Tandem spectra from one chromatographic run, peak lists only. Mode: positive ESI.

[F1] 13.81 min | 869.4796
>33%:
869.4781
<8%:
105.0701

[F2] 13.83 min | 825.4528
>33%:
825.4531
<8%:
425.2170 / 199.0927

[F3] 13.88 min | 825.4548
>33%:
825.4525
<8%:
287.1496 / 243.1187 / 199.0936

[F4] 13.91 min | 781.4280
>33%:
781.4277
<8%:
331.1745 / 243.1204 / 227.1241 / 200.1008 / 199.0944 / 171.0627 / 155.0677 / 127.0364

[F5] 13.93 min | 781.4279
>33%:
781.4274
<8%:
243.1200 / 214.1180 / 200.1014 / 199.0945 / 155.0669 / 127.0358

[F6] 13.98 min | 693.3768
>33%:
693.3742
8-33%:
171.0622 / 155.0683 / 142.0600 / 127.0367
<8%:
243.1202 / 200.1017 / 112.0496

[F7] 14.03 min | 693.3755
>33%:
693.3756
8-33%:
243.1193 / 171.0627 / 155.0683
<8%:
200.1026 / 156.0762 / 142.0604 / 127.0367 / 112.0489 / 111.0420

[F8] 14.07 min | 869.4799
>33%:
869.4786
<8%:
507.2718

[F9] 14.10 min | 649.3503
>33%:
649.3481
8-33%:
199.0940 / 156.0757 / 127.0362 / 111.0419
<8%:
215.0880 / 186.0849 / 171.0631 / 142.0600

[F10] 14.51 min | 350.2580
>33%:
350.2565 / 231.1437 / 131.0018 / 98.9842
8-33%:
335.2940 / 112.0282

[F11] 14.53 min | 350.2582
>33%:
350.2573 / 131.0012 / 98.9840
8-33%:
295.1941 / 112.0280

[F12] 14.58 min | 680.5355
>33%:
353.2660
8-33%:
354.2697 / 350.2579
<8%:
515.8969 / 515.3940 / 350.7597

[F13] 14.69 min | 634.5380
>33%:
353.2657 / 304.2608
8-33%:
354.2687
<8%:
305.2643 / 302.1455 / 301.1407

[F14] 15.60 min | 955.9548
>33%:
638.3074 / 637.3042
8-33%:
639.3109 / 582.2466 / 581.2430

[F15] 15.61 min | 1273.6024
>33%:
1273.6025 / 637.3051
8-33%:
638.3087 / 581.2428
<8%:
639.3118 / 582.2466

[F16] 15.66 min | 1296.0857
>33%:
1296.0842 / 660.2902 / 659.2862
8-33%:
978.4382 / 977.9356 / 977.4331
<8%:
1294.1061 / 1293.5945 / 1293.0886 / 978.9351 / 661.2939 / 659.7852 / 637.3052

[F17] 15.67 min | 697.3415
>33%:
637.3040 / 581.2418 / 393.0856
8-33%:
660.2866 / 659.2855 / 638.3080 / 582.2480 / 525.1814 / 337.0234
<8%:
639.3094 / 526.1838 / 469.1187 / 239.0470 / 147.1167

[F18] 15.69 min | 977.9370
>33%:
977.9349 / 659.2856
8-33%:
660.2894
<8%:
661.2936 / 637.3052

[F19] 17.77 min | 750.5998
>33%:
413.2661
8-33%:
414.2690 / 301.1402
<8%:
415.2711

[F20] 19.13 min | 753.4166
>33%:
753.4164
<8%:
195.0021

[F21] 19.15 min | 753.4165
>33%:
753.4166
<8%:
195.0018

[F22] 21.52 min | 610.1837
>33%:
610.1819 / 355.0695 / 285.0093 / 281.0505 / 266.9985 / 221.0842 / 147.0652 / 73.0467
8-33%:
400.9841 / 357.0686 / 356.0693 / 299.0612 / 282.0502 / 267.9988 / 239.0952 / 222.0845 / 149.0452 / 74.0482

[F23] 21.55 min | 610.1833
>33%:
610.1823 / 355.0692 / 285.0099 / 281.0507 / 266.9989 / 221.0841 / 149.0446 / 147.0653 / 73.0467
8-33%:
400.9843 / 357.0670 / 356.0706 / 299.0618 / 282.0513 / 267.9987 / 239.0951 / 222.0847 / 74.0476

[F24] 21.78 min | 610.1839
>33%:
610.1834 / 355.0697 / 285.0103 / 281.0511 / 267.0000 / 221.0843 / 149.0452 / 147.0657 / 73.0469
8-33%:
400.9879 / 357.0688 / 356.0706 / 299.0627 / 267.9989 / 239.0952 / 222.0851 / 74.0486
<8%:
207.0329

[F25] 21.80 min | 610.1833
>33%:
610.1825 / 355.0705 / 285.0102 / 281.0512 / 266.9989 / 221.0840 / 149.0447 / 147.0655 / 73.0469
8-33%:
400.9879 / 357.0677 / 356.0699 / 299.0619 / 286.0116 / 282.0516 / 268.0000 / 239.0957 / 222.0864

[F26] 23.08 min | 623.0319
>33%:
623.0295 / 540.0069 / 477.9900 / 415.9734 / 393.9706
8-33%:
558.0157 / 475.9928 / 457.9854 / 455.9894 / 351.9593 / 331.9545 / 269.9360 / 125.9908

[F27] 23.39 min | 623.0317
>33%:
623.0311 / 540.0070 / 477.9867 / 393.9709
8-33%:
558.0187 / 475.9948 / 455.9893 / 415.9724 / 413.9766 / 351.9612 / 331.9543 / 291.9376 / 289.9419 / 269.9345 / 125.9908

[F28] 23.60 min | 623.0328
>33%:
623.0314 / 540.0065 / 477.9893
8-33%:
558.0159 / 541.0096 / 475.9922 / 457.9816 / 455.9869 / 415.9735 / 413.9770 / 393.9698 / 352.9443 / 351.9600 / 331.9547 / 329.9590 / 289.9449 / 125.9916
<8%:
309.9514

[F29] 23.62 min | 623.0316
>33%:
623.0319 / 540.0063 / 477.9895 / 393.9723
8-33%:
558.0184 / 475.9938 / 457.9817 / 455.9875 / 415.9728 / 413.9765 / 353.9561 / 351.9607 / 331.9536 / 290.9257 / 289.9439 / 269.9371 / 125.9916

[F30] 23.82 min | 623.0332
>33%:
623.0322 / 540.0081 / 477.9903 / 475.9944 / 393.9719
8-33%:
558.0162 / 455.9868 / 415.9717 / 413.9792 / 351.9606 / 331.9547 / 289.9444 / 125.9915

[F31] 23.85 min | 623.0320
>33%:
623.0320 / 540.0056 / 477.9891 / 393.9713
8-33%:
558.0180 / 475.9947 / 455.9847 / 415.9722 / 413.9769 / 351.9604 / 331.9550 / 291.9383 / 290.9285 / 289.9437 / 269.9355

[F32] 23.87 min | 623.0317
>33%:
623.0308 / 558.0182 / 540.0060 / 477.9888 / 393.9701
8-33%:
475.9961 / 455.9884 / 415.9716 / 413.9785 / 373.9653 / 353.9580 / 351.9606 / 331.9534 / 290.9286 / 289.9422 / 125.9906

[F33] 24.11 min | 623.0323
>33%:
623.0345 / 540.0066
8-33%:
477.9897 / 455.9864 / 393.9704

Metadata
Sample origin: Burkholderia cenocepacia
Acquired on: impact II
Strain: J2315
Medium: M9 minimal medium
Method: positive mode, impact II
Genotype: wild type
Extract: C18 SPE
Project: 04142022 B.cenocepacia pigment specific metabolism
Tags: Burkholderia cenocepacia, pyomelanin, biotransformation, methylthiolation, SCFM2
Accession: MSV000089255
